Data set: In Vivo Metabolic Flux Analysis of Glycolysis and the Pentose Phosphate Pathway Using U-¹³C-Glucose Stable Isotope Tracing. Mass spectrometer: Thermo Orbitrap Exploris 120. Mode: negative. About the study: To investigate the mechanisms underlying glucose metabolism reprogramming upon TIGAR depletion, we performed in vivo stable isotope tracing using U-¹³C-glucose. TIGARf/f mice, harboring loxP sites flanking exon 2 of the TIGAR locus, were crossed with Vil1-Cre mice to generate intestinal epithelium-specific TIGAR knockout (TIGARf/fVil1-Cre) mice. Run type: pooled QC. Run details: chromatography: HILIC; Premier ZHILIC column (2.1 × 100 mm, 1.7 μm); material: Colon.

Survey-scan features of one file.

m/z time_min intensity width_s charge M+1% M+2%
716.3858 6.48 3.2e5 2 2 107 -
781.8636 6.48 2.7e5 3 2 55 -
538.8810 6.48 9.9e5 4 2 53 -
459.9124 6.48 6.4e5 4 - - -
561.8608 6.48 4.0e5 5 1 24 -
637.8563 6.48 3.7e5 4 1 19 -
166.9751 6.49 6.1e5 2 - - -
372.9269 6.49 3.9e5 2 1 12 -
564.9518 6.49 3.1e5 3 1 24 -
540.3789 6.49 3.1e5 4 1 20 -
323.0287 6.49 2.6e5 4 - - -
273.0018 6.49 7.0e5 3 - - -
133.0143 6.49 2.2e6 1 - - -
540.8807 6.50 3.2e5 2 - - -
96.9696 6.50 7.6e5 2 - - -
134.8947 6.51 3.4e5 4 - - -
196.8949 6.53 1.9e6 6 - - -
266.9004 6.53 9.6e5 4 - - -
603.4718 6.53 4.3e5 4 2 87 -
148.9645 6.53 7.7e5 2 - - -
178.8843 6.53 4.6e5 6 - - -
74.1187 6.53 2.9e5 2 - - -
156.9364 6.54 9.6e5 4 - - -
173.0091 6.54 8.7e5 1 - - -
244.9524 6.54 6.3e5 3 - - -
134.0472 6.54 4.3e5 30 - - -
226.9419 6.54 1.9e6 4 1 4 3
497.9368 6.54 4.1e5 4 - - -
652.0464 6.54 1.1e6 5 - - -
325.5196 6.54 1.0e6 5 2 20 -
498.9344 6.54 5.6e5 4 - - -
116.9285 6.55 1.1e6 2 - - -
173.0091 6.56 8.3e5 1 - - -
254.9817 6.56 7.4e5 3 1 7 -
89.0244 6.56 5.3e5 2 - - -
275.0174 6.57 8.3e5 7 - - -
691.0414 6.57 2.8e5 7 1 32 -
678.0553 6.57 2.5e5 5 - - -
166.9751 6.58 5.4e5 2 - - -
679.0539 6.58 3.6e5 5 2 76 -
695.5235 6.58 4.2e5 4 2 119 -
689.0465 6.59 5.0e5 6 - - -
168.9894 6.59 6.2e5 13 - - -
1001.5996 6.59 5.1e5 5 2 136 -
696.5218 6.59 5.0e5 5 2 80 -
74.3404 6.59 3.2e5 4 - - -
705.0203 6.59 2.9e5 10 - - -
175.0182 6.59 2.8e5 1 - - -
74.1187 6.60 6.8e5 4 - - -
1004.0966 6.60 4.3e5 5 2 65 -
678.5552 6.60 2.8e5 8 - - -
334.5280 6.60 8.2e5 6 - - -
650.0947 6.60 2.6e5 5 - - -
668.5628 6.61 1.7e6 7 1 46 15
974.1393 6.61 4.7e5 4 - - -
667.5645 6.61 2.1e6 6 - - -
173.0091 6.61 1.0e6 3 - - -
1003.0977 6.61 7.3e5 5 2 74 -
74.3404 6.61 3.1e5 2 - - -
363.0347 6.61 2.8e5 3 - - -
540.0171 6.61 2.7e5 6 - - -
361.9962 6.62 2.2e6 6 1 8 44
306.0569 6.62 5.8e5 4 - - -
175.0182 6.62 5.8e5 1 - - -
158.9391 6.62 5.2e5 3 - - -
538.0218 6.62 4.9e5 6 - - -
711.0699 6.62 3.8e5 5 - - -
232.9536 6.62 3.8e5 7 - - -
128.0353 6.62 1.4e6 5 1 7 -
286.0504 6.62 1.3e6 4 1 15 6
671.0557 6.62 1.1e6 7 1 31 24
335.0243 6.62 5.4e5 6 2 30 -
74.2296 6.62 3.1e5 6 - - -
306.0766 6.63 1.8e6 5 1 12 6
203.0496 6.63 8.9e5 4 1 10 4
87.0087 6.63 8.7e5 3 - - -
203.0866 6.63 5.2e5 5 - - -
169.0619 6.63 4.1e5 3 - - -
973.1398 6.63 3.2e5 5 2 100 -
201.0710 6.63 3.2e5 4 1 20 19
359.9806 6.63 3.1e5 5 - - -
264.9257 6.63 2.9e5 6 - - -
272.0888 6.63 2.3e6 4 1 13 -
338.0487 6.63 7.7e5 4 1 11 9
974.6393 6.63 4.9e5 4 2 78 -
296.0634 6.63 3.4e5 3 2 23 -
403.9860 6.63 2.6e5 4 - - -
362.9939 6.63 1.8e6 5 1 9 5
115.0037 6.63 1.1e6 9 1 7 -
202.0788 6.63 1.0e6 6 1 18 -
306.0666 6.63 9.1e5 4 2 35 -
129.0194 6.63 6.7e5 14 1 8 -
89.0244 6.63 6.5e5 9 - - -
143.0462 6.63 2.9e5 3 - - -
402.9949 6.64 1.9e6 4 1 12 -
173.0092 6.64 1.6e6 3 1 10 -
85.0295 6.64 5.0e5 15 - - -
254.0782 6.64 4.5e5 4 1 12 -
165.0404 6.64 2.8e5 5 - - -
115.0039 6.64 9.3e5 2 1 8 -
